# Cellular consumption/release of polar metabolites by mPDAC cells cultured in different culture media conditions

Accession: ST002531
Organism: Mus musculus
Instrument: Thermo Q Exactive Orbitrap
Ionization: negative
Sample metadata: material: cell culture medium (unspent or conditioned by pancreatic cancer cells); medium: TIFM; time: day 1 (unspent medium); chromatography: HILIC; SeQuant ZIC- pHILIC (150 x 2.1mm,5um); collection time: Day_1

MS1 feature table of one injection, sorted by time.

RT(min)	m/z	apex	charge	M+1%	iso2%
12.58	156.945	2.5e4	-	-	-
12.58	215.058	2.0e4	-	-	-
12.61	111.010	2.5e5	-	-	-
12.61	216.983	9.2e4	-	-	-
12.61	406.906	8.1e4	1	31	-
12.61	272.073	4.0e4	-	-	-
12.63	348.905	1.2e5	-	-	-
12.63	271.927	7.9e4	-	-	-
12.63	272.924	6.3e4	-	-	-
12.65	252.917	6.2e4	-	-	-
12.65	142.918	3.2e4	-	-	-
12.65	238.130	3.2e4	-	-	-
12.65	242.963	3.0e4	-	-	-
12.65	244.967	2.4e4	-	-	-
12.67	159.471	6.8e4	-	-	-
12.67	194.938	5.6e4	-	-	-
12.67	172.972	4.1e4	-	-	-
12.69	190.999	1.4e5	-	-	-
12.69	174.939	1.2e5	-	-	-
12.69	423.968	5.7e4	-	-	-
12.69	359.005	5.1e4	-	-	-
12.69	111.021	3.1e4	-	-	-
12.71	450.952	2.4e5	1	21	-
12.71	98.957	9.0e4	-	-	-
12.71	159.474	8.7e4	-	-	-
12.71	173.018	6.8e4	-	-	-
12.71	378.994	6.6e4	-	-	-
12.73	216.911	1.6e5	-	-	-
12.73	196.925	1.2e5	-	-	-
12.73	158.936	5.0e4	-	-	-
12.73	162.539	3.4e4	-	-	-
12.73	463.617	3.0e4	-	-	-
12.73	124.002	2.8e4	-	-	-
12.75	423.942	1.4e5	-	-	-
12.75	118.943	1.4e5	-	-	-
12.75	159.476	1.1e5	-	-	-
12.75	301.016	9.3e4	-	-	-
12.75	350.364	5.7e4	-	-	-
12.75	91.041	4.6e4	-	-	-
12.75	166.995	3.7e4	-	-	-
